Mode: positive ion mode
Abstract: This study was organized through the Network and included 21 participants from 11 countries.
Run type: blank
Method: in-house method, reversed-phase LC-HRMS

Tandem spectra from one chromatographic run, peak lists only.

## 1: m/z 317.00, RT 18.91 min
**Dominant (50-100%)** 59.0311 98.9829 98.9849
**Intermediate (10-50%)** 73.0470 75.0260 98.9799 99.0611 99.0631 174.9905 174.9932
**Minor (0-10%)** 57.0703 73.0504 75.0374 76.0263 87.0618 87.0637 174.9973 311.3133

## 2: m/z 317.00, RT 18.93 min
**Dominant (50-100%)** 59.0311 98.9839
**Intermediate (10-50%)** 59.0342 73.0470 75.0260 98.9900 99.0611 99.0631
**Minor (0-10%)** 57.0696 73.0513 83.0855 87.0618 97.1016 115.0573 127.0935 174.9892 174.9932 311.3097

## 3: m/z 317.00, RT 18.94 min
**Dominant (50-100%)** 98.9839
**Intermediate (10-50%)** 59.0311 73.0478 75.0251
**Minor (0-10%)** 57.0696 59.0350 87.0627 99.0601 99.0621 99.0682 113.0781 127.0946 174.9892 174.9919 215.0263 311.3097 311.3133 311.3169

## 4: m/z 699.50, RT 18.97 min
**Dominant (50-100%)** 495.2622 551.3326 607.3875 663.4485
**Intermediate (10-50%)** 439.1988 496.2710 552.3298 608.3939 664.4555 665.4581 685.4351 686.4319 687.4429

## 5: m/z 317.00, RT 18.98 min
**Dominant (50-100%)** 59.0310 98.9849
**Intermediate (10-50%)** 59.0341 73.0469 75.0259 87.0617 99.0620
**Minor (0-10%)** 57.0695 57.0711 60.0309 87.0636 87.0655 99.0641 127.0934 174.9890 174.9917 174.9944 297.2591

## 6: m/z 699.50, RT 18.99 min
**Dominant (50-100%)** 495.2690 551.3254 607.3875 663.4537
**Intermediate (10-50%)** 311.3095 343.3400 439.2095 496.2755 552.3346 608.3964 664.4581 664.4792 665.4475 685.4324

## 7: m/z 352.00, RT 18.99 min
**Dominant (50-100%)** 59.0310 73.0460
**Intermediate (10-50%)** 87.0617 99.0620 127.0934 311.3095 312.3167
**Minor (0-10%)** 57.0703 85.0474 97.1005 101.0770 113.0781 129.1099 143.1260 157.1394 171.1551 199.1882 329.3240

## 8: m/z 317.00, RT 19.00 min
**Dominant (50-100%)** 59.0310 98.9838
**Intermediate (10-50%)** 73.0478 75.0259 87.0617 99.0620
**Minor (0-10%)** 57.0695 60.0301 60.0317 73.0513 75.0294 85.0483 99.0600 99.0641 127.0957 174.9917 311.3077 312.3131

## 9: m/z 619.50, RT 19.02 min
**Dominant (50-100%)** 119.0347 133.0492 133.0516 311.3077 311.3131 311.3167
**Intermediate (10-50%)** 59.0310 99.0630 115.0944 119.0380 133.0551 311.3239 371.3155 372.3150 495.2644 551.3254 551.3326 603.5384

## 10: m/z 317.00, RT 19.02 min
**Dominant (50-100%)** 59.0318 98.9838
**Intermediate (10-50%)** 73.0460 75.0259 99.0620
**Minor (0-10%)** 57.0695 71.0849 83.0855 85.0464 87.0627 97.1015 99.0661 99.0681 127.0945 174.9890 174.9931 174.9971 311.3113

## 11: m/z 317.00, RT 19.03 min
**Dominant (50-100%)** 59.0310 98.9838
**Intermediate (10-50%)** 73.0469 75.0259 98.9899
**Minor (0-10%)** 57.0703 57.0718 69.0698 71.0849 73.0521 83.0845 87.0617 99.0610 99.0641 127.0945 174.9904 174.9944 311.3131

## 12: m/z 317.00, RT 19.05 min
**Dominant (50-100%)** 59.0310 98.9838
**Intermediate (10-50%)** 73.0468 75.0249 98.9878 99.0620 99.0640
**Minor (0-10%)** 55.0533 57.0695 69.0689 69.0715 87.0607 99.0599 99.0660 127.0921 174.9916 174.9943 311.3128

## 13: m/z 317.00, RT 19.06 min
**Dominant (50-100%)** 59.0310 98.9838
**Intermediate (10-50%)** 59.0341 73.0477 75.0258 87.0626 98.9909 99.0620 99.0640 127.0933
**Minor (0-10%)** 57.0695 60.0301 69.0689 73.0512 74.0462 75.0294 87.0607 174.9929

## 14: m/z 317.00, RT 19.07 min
**Dominant (50-100%)** 59.0310 98.9838
**Intermediate (10-50%)** 57.0695 73.0468 75.0267 99.0630 174.9929
**Minor (0-10%)** 60.0308 69.0689 71.0857 83.0863 87.0626 97.1004 99.0660 127.0921 174.9956 311.3074 311.3110

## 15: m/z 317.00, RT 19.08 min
**Dominant (50-100%)** 59.0310 98.9838
**Intermediate (10-50%)** 57.0695 73.0460 75.0258 87.0626 99.0620
**Minor (0-10%)** 60.0316 73.0512 73.0529 85.0464 87.0645 113.0758 127.0933 174.9916 174.9943 311.3110 311.3146

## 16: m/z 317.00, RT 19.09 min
**Dominant (50-100%)** 59.0310 98.9838 98.9858
**Intermediate (10-50%)** 59.0364 73.0468 75.0267 99.0609 99.0640 174.9929
**Minor (0-10%)** 55.0540 57.0703 60.0332 61.0280 87.0616 97.1004 127.0944 176.9869 311.3146

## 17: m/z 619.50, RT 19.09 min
**Dominant (50-100%)** 119.0346 133.0503 311.3092 311.3128
**Intermediate (10-50%)** 59.0294 73.0460 87.0626 99.0620 113.0791 127.0933 277.2179 311.3002 311.3056 311.3200 311.3236 312.3147 313.3109 371.3171

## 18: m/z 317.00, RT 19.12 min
**Dominant (50-100%)** 59.0317 98.9838
**Intermediate (10-50%)** 73.0468 73.0486 73.0503 75.0267 99.0650
**Minor (0-10%)** 57.0703 85.0464 87.0607 87.0635 97.1004 127.0921 127.0956 174.9902 174.9929 176.9869 311.3164

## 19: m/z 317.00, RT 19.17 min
**Dominant (50-100%)** 59.0309 73.0468 98.9847
**Intermediate (10-50%)** 60.0308 75.0267 87.0616 87.0635 99.0609 99.0639 99.0660 174.9915
**Minor (0-10%)** 57.0695 69.0689 69.0706 71.0865 127.0932 127.0955 311.3109

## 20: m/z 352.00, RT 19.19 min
**Dominant (50-100%)** 59.0309 73.0459
**Intermediate (10-50%)** 87.0616 97.1004 99.0619 127.0932 311.3109
**Minor (0-10%)** 57.0695 60.0308 69.0689 69.0706 71.0848 83.0844 85.0463 101.0769 111.1160 113.0768 129.1086

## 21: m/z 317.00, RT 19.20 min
**Dominant (50-100%)** 59.0309 98.9847
**Intermediate (10-50%)** 57.0695 73.0459 75.0249 75.0267 87.0616 99.0609 99.0629 174.9929
**Minor (0-10%)** 55.0540 57.0718 60.0308 85.0463 87.0654 99.0650 101.0779 311.3145

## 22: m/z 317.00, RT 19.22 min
**Dominant (50-100%)** 59.0309 98.9837
**Intermediate (10-50%)** 59.0348 73.0459 75.0257 87.0625 99.0629
**Minor (0-10%)** 60.0324 69.0705 71.0856 75.0275 81.0691 83.0862 85.0453 99.0588 127.0920 174.9928 311.3107

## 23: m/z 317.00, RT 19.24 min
**Dominant (50-100%)** 59.0309 98.9837
**Intermediate (10-50%)** 73.0468 75.0266 87.0625 98.9887 99.0618
**Minor (0-10%)** 57.0694 60.0300 73.0529 83.0844 85.0482 97.1023 99.0639 127.0943 152.0617 174.9914 176.9881

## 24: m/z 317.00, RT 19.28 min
**Dominant (50-100%)** 59.0309 98.9837
**Intermediate (10-50%)** 73.0459 75.0249 75.0266 98.9897 99.0629
**Minor (0-10%)** 57.0694 57.0710 71.0847 73.0433 73.0502 87.0606 97.1003 127.0920 174.9928 311.3089 311.3125

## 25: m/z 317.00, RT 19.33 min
**Dominant (50-100%)** 59.0318 98.9828
**Intermediate (10-50%)** 73.0469 87.0617 99.0620 174.9904
**Minor (0-10%)** 57.0695 60.0309 60.0325 69.0690 75.0250 87.0598 99.0031 99.0651 113.0781 127.0934 215.0262 311.3131

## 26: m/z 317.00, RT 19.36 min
**Dominant (50-100%)** 59.0310 98.9839
**Intermediate (10-50%)** 73.0469 99.0620
**Minor (0-10%)** 55.0549 57.0703 60.0301 60.0349 69.0698 75.0250 75.0268 83.0845 87.0627 97.1005 99.0641 127.0934 127.0957 311.3095

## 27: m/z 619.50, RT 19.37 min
**Dominant (50-100%)** 119.0347 133.0481 311.3095 311.3185
**Intermediate (10-50%)** 73.0469 99.0620 120.0343 127.0923 134.0540 277.2181 311.3041 311.3257 311.3311 312.3113 312.3185 313.2913 355.0687 581.5688

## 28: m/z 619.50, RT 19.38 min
**Dominant (50-100%)** 73.0469 119.0324 119.0347 133.0492 133.0516 311.3077 311.3113 311.3167 312.3149
**Intermediate (10-50%)** 57.0695 59.0302 59.0326 97.1015 133.0539 149.0470 311.3023 311.3221 371.3135

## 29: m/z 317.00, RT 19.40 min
**Dominant (50-100%)** 59.0310 73.0469 98.9839
**Intermediate (10-50%)** 59.0342 73.0495 87.0617 98.9899 99.0620 174.9918
**Minor (0-10%)** 57.0703 60.0301 69.0690 74.0454 75.0241 75.0259 113.0770 127.0923 311.3131

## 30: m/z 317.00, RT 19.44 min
**Dominant (50-100%)** 59.0309 98.9847
**Intermediate (10-50%)** 73.0459 87.0616 98.9868 99.0609 99.0629
**Minor (0-10%)** 55.0533 57.0695 60.0300 71.0848 75.0258 75.0285 97.1004 99.0649 111.1160 113.0779 174.9956

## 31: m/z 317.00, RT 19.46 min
**Dominant (50-100%)** 59.0309 98.9837
**Intermediate (10-50%)** 73.0468 99.0629
**Minor (0-10%)** 57.0702 60.0308 60.0332 69.0706 75.0249 75.0276 83.0853 87.0625 99.0670 127.0932 174.9901 174.9955 311.3108 312.3217

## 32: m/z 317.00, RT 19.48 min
**Dominant (50-100%)** 59.0309 73.0468 98.9847
**Intermediate (10-50%)** 87.0616 98.9908 99.0619
**Minor (0-10%)** 57.0695 67.0536 71.0831 75.0249 75.0267 83.0844 97.1034 127.0932 127.0955 174.9901 311.3126 311.3198

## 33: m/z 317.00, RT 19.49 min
**Dominant (50-100%)** 59.0309 98.9837
**Intermediate (10-50%)** 73.0468 87.0606 98.9878 99.0629
**Minor (0-10%)** 57.0687 57.0710 60.0300 75.0258 81.0691 83.0863 85.0463 87.0635 99.0609 101.0789 127.0932 174.9901

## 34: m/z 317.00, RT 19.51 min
**Dominant (50-100%)** 59.0309 98.9837
**Intermediate (10-50%)** 73.0459 98.9898 99.0619
**Minor (0-10%)** 55.0533 57.0695 60.0300 61.0279 75.0249 83.0844 87.0606 87.0625 97.1004 99.0649 127.0921 174.9928 311.3126

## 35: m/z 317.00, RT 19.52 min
**Dominant (50-100%)** 59.0309
**Intermediate (10-50%)** 73.0459 87.0616 98.9837 98.9857 99.0619 99.0649
**Minor (0-10%)** 57.0702 60.0300 61.0279 75.0249 75.0276 83.0844 97.1004 127.0932 174.9928 311.3072 311.3108

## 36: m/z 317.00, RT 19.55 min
**Dominant (50-100%)** 59.0310 98.9837
**Intermediate (10-50%)** 73.0460 73.0486 99.0609 99.0630
**Minor (0-10%)** 57.0687 60.0340 69.0706 75.0249 85.0464 87.0607 87.0626 97.0994 97.1014 99.0650 127.0933 174.9902

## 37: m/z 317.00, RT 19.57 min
**Dominant (50-100%)** 59.0310 73.0468 98.9827 98.9848
**Intermediate (10-50%)** 59.0349 87.0616 99.0619
**Minor (0-10%)** 60.0308 69.0706 75.0258 83.0844 99.0589 99.0660 127.0933 127.0967 311.3092 311.3128 311.3164

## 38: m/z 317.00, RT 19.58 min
**Dominant (50-100%)** 59.0310 98.9837
**Intermediate (10-50%)** 73.0468 87.0616 99.0619 127.0933 311.3128
**Minor (0-10%)** 55.0548 57.0695 57.0710 60.0308 60.0332 69.0689 75.0249 83.0844 83.0872 113.0769 174.9916

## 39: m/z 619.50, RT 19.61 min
**Dominant (50-100%)** 311.3092 311.3146
**Intermediate (10-50%)** 73.0460 119.0334 127.0921 133.0503 277.2145 311.2930 311.3218 312.3146 312.3182 355.0722 371.3230 613.4882 617.5083

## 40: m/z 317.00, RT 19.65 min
**Dominant (50-100%)** 59.0310 98.9838
**Intermediate (10-50%)** 73.0468 87.0626 98.9868 99.0630
**Minor (0-10%)** 57.0695 57.0710 69.0689 69.0715 75.0249 75.0267 83.0844 97.1004 99.0650 113.0769 174.9902 311.3164

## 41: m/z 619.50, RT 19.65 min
**Dominant (50-100%)** 119.0334 133.0503 277.2145 277.2196 311.3128 311.3164
**Intermediate (10-50%)** 73.0460 81.0692 133.0538 277.2230 311.3056 311.3236 312.3164 329.3256 371.3171 613.4806

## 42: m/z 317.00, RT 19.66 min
**Dominant (50-100%)** 59.0317 73.0468 98.9848
**Intermediate (10-50%)** 57.0695 59.0349 73.0494 87.0607 87.0626 99.0619 127.0933
**Minor (0-10%)** 60.0308 69.0689 69.0715 75.0241 75.0276 97.1004 99.0660 311.3128

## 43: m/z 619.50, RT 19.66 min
**Dominant (50-100%)** 119.0345 311.3110
**Intermediate (10-50%)** 59.0310 59.0325 73.0486 87.0635 99.0609 99.0650 127.0933 133.0479 133.0503 277.2145 277.2179 311.3074 311.3236 312.3128 312.3182
**Minor (0-10%)** 133.0573

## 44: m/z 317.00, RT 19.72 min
**Dominant (50-100%)** 59.0310 98.9838
**Intermediate (10-50%)** 73.0468 73.0486 87.0616 99.0640
**Minor (0-10%)** 57.0695 60.0301 61.0272 69.0689 74.0497 75.0249 83.0844 83.0863 99.0599 127.0921 174.9929 311.3128

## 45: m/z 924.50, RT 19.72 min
**Dominant (50-100%)** 277.2162 295.2215 295.2250 295.2285 477.3949 589.4794 589.4844
**Intermediate (10-50%)** 277.2094 313.2693 313.2784 607.5052 901.7083 902.7105

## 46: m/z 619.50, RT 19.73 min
**Dominant (50-100%)** 119.0334 119.0357 133.0491 311.3092
**Intermediate (10-50%)** 59.0317 99.0630 127.0921 127.0956 277.2145 277.2213 311.3056 311.3182 312.3074 312.3164 355.0703 589.4720 589.4844 607.4951

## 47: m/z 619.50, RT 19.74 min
**Dominant (50-100%)** 133.0491 311.3110
**Intermediate (10-50%)** 119.0334 127.0956 133.0526 277.2128 333.2463 355.0664 371.3151 372.3167 589.4720 589.4844 590.4783 590.4857 591.5003 607.4850 607.4901 607.4951

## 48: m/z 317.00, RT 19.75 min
**Dominant (50-100%)** 59.0310
**Intermediate (10-50%)** 73.0468 87.0616 98.9827 98.9848 98.9868 99.0619
**Minor (0-10%)** 57.0695 60.0308 69.0689 71.0839 75.0258 87.0635 97.1004 99.0660 127.0910 127.0933 311.3110

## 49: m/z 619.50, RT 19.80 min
**Dominant (50-100%)** 119.0335 133.0515 311.3110 311.3164
**Intermediate (10-50%)** 59.0302 73.0477 83.0854 87.0645 99.0630 127.0933 157.1419 277.2196 311.3074 311.3200 312.3147 312.3183 329.3219 371.3132

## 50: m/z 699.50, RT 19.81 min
**Dominant (50-100%)** 311.3110 343.3340 343.3397
**Intermediate (10-50%)** 311.3236 312.3129 313.3091 343.3492 343.3568 344.3407 344.3445
**Minor (0-10%)** 227.2201 329.3219 329.3293 344.3558 639.6217 639.6320 640.6105 640.6208

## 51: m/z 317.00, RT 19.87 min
**Dominant (50-100%)** 59.0310 98.9838
**Intermediate (10-50%)** 73.0468 73.0486 87.0617 99.0609
**Minor (0-10%)** 57.0703 69.0706 71.0848 74.0462 75.0258 83.0845 97.0994 97.1025 113.0780 127.0933 311.3092 311.3128

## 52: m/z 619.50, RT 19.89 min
**Dominant (50-100%)** 119.0346 133.0503 311.3092 311.3128
**Intermediate (10-50%)** 59.0318 73.0460 119.0323 119.0379 127.0933 133.0444 133.0527 311.3236 312.3129 312.3183 329.3219 593.5098 607.4927 617.5059

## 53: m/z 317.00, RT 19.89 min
**Dominant (50-100%)** 59.0310 98.9848
**Intermediate (10-50%)** 73.0468 73.0495 87.0626 99.0609 99.0640
**Minor (0-10%)** 55.0533 57.0695 60.0301 61.0272 69.0689 73.0512 75.0250 97.1025 127.0945 174.9930 311.3110

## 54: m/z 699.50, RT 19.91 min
**Dominant (50-100%)** 311.3110 311.3146 343.3397
**Intermediate (10-50%)** 237.0767 311.3200 311.3290 312.3111 312.3165 312.3201 329.3219 343.3473 343.3568 344.3407 344.3445
**Minor (0-10%)** 97.1004 127.0956 330.3282 345.3355

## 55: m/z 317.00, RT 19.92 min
**Dominant (50-100%)** 59.0310 98.9838
**Intermediate (10-50%)** 73.0460 99.0610 99.0630
**Minor (0-10%)** 57.0687 69.0698 75.0436 87.0617 87.0636 99.0661 127.0922 127.0957 174.9917 174.9944 311.3094 311.3130 311.3148

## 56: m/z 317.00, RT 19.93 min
**Dominant (50-100%)** 59.0302 59.0318 98.9848
**Intermediate (10-50%)** 73.0469 99.0630
**Minor (0-10%)** 75.0250 75.0268 83.0864 87.0607 87.0626 97.1005 99.0661 99.0681 127.0922 174.9917 174.9944 311.3076 311.3148

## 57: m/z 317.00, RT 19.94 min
**Dominant (50-100%)** 59.0310
**Intermediate (10-50%)** 60.0309 73.0469 75.0250 98.9838 99.0610 99.0640
**Minor (0-10%)** 57.0695 57.0711 69.0690 85.0464 87.0607 87.0626 97.1005 97.1035 101.0780 174.9930 311.3094

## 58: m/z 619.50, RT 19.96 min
**Dominant (50-100%)** 133.0492 133.0515 311.3112 311.3148
**Intermediate (10-50%)** 59.0302 73.0469 73.0495 99.0630 119.0357 123.1159 127.0934 133.0468 311.3202 312.3130 312.3167 312.3185 617.5113 617.5138

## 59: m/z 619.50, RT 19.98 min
**Dominant (50-100%)** 119.0346 133.0492 311.3112
**Intermediate (10-50%)** 59.0318 73.0469 97.1005 99.0620 127.0934 129.1099 134.0504 149.0432 312.3167 329.3203 371.3154 617.5113

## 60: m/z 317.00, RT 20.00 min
**Dominant (50-100%)** 59.0309 98.9837
**Intermediate (10-50%)** 73.0459 87.0616 97.1004 99.0629
**Minor (0-10%)** 60.0308 69.0706 74.0470 75.0267 85.0463 99.0660 113.0779 127.0932 174.9915 185.1744 311.3126 311.3162

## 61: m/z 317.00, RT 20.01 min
**Dominant (50-100%)** 59.0309 73.0468
**Intermediate (10-50%)** 74.0488 87.0625 98.9847 98.9888 99.0629
**Minor (0-10%)** 57.0695 60.0300 71.0848 71.0874 75.0249 85.0463 85.0491 97.1004 127.0932 174.9915 311.3126

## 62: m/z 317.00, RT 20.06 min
**Dominant (50-100%)** 59.0309 98.9837
**Intermediate (10-50%)** 59.0348 60.0300 73.0459 73.0494 97.1004 98.9898 99.0619 99.0639 127.0932
**Minor (0-10%)** 75.0267 83.0844 87.0606 87.0625 87.0644 174.9928 311.3126

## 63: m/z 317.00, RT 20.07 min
**Dominant (50-100%)** 59.0309 98.9827
**Intermediate (10-50%)** 73.0459 75.0267 99.0609
**Minor (0-10%)** 57.0687 60.0308 69.0697 74.0462 75.0249 85.0463 87.0625 99.0660 127.0921 127.0944 174.9915 174.9942 311.3126

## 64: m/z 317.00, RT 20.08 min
**Dominant (50-100%)** 59.0309 98.9837
**Intermediate (10-50%)** 59.0348 73.0468 87.0616 99.0619 99.0639
**Minor (0-10%)** 69.0697 71.0848 75.0258 83.0835 87.0635 99.0660 101.0779 113.0790 127.0944 174.9915 311.3090

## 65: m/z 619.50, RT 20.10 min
**Dominant (50-100%)** 119.0345 119.0367 133.0490 133.0526 311.3090 311.3144 311.3216
**Intermediate (10-50%)** 59.0309 73.0450 73.0477 111.1160 134.0526 185.1716 311.3036 311.3252 312.3127 355.0739 617.5131

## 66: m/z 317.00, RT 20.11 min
**Dominant (50-100%)** 59.0309 98.9837
**Intermediate (10-50%)** 73.0468 87.0625 98.9888 99.0619 127.0932
**Minor (0-10%)** 57.0695 60.0316 73.0503 75.0249 85.0473 99.0649 113.0779 127.0967 174.9901 311.3108 311.3180

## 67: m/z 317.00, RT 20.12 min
**Dominant (50-100%)** 59.0309 98.9837
**Intermediate (10-50%)** 73.0468 87.0616 98.9888 99.0619
**Minor (0-10%)** 57.0695 60.0300 69.0689 75.0258 87.0644 97.1004 99.0599 99.0660 101.0769 127.0921 311.3108 311.3162

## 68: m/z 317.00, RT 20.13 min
**Dominant (50-100%)** 59.0309 98.9837
**Intermediate (10-50%)** 73.0459 87.0616 98.9868 99.0609
**Minor (0-10%)** 57.0695 60.0308 75.0249 85.0463 97.1024 99.0588 113.0779 127.0921 174.9874 174.9928 311.3072 311.3126

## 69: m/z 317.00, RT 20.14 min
**Dominant (50-100%)** 59.0309 98.9837
**Intermediate (10-50%)** 73.0468 87.0616 99.0629
**Minor (0-10%)** 57.0710 60.0300 60.0316 60.0332 75.0249 85.0463 87.0635 99.0649 101.0769 127.0921 174.9915 174.9928 311.3090

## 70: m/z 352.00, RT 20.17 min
**Dominant (50-100%)** 59.0309 73.0459
**Intermediate (10-50%)** 87.0625 97.1004 99.0619 127.0932 311.3108
**Minor (0-10%)** 57.0702 60.0316 85.0473 101.0759 101.0779 111.1160 113.0779 115.0931 129.1086 129.1109 312.3145

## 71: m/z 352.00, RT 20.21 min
**Dominant (50-100%)** 59.0301 73.0459 99.0619
**Intermediate (10-50%)** 85.0454 87.0616 97.1004 127.0932 311.3090
**Minor (0-10%)** 57.0695 101.0769 113.0768 115.0920 129.1074 143.1246 157.1405 171.1549 312.3145 329.3217

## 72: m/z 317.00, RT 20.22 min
**Dominant (50-100%)** 59.0309 73.0468 98.9827 98.9847
**Intermediate (10-50%)** 57.0695 87.0606 99.0639
**Minor (0-10%)** 55.0533 55.0555 57.0718 60.0332 61.0279 69.0689 75.0249 75.0267 87.0644 98.9898 127.0932

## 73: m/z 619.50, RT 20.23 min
**Dominant (50-100%)** 133.0479 133.0502 311.3090 311.3126
**Intermediate (10-50%)** 59.0309 73.0459 73.0485 87.0616 97.0994 99.0609 99.0639 119.0345 119.0367 127.0944 133.0455 133.0537 311.2964 312.3145

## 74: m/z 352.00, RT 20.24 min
**Dominant (50-100%)** 59.0309 73.0459
**Intermediate (10-50%)** 87.0616 99.0619 127.0932 311.3108
**Minor (0-10%)** 57.0695 60.0308 61.0271 71.0848 83.0844 85.0463 97.1004 101.0779 111.1160 113.0779 312.3127 329.3217
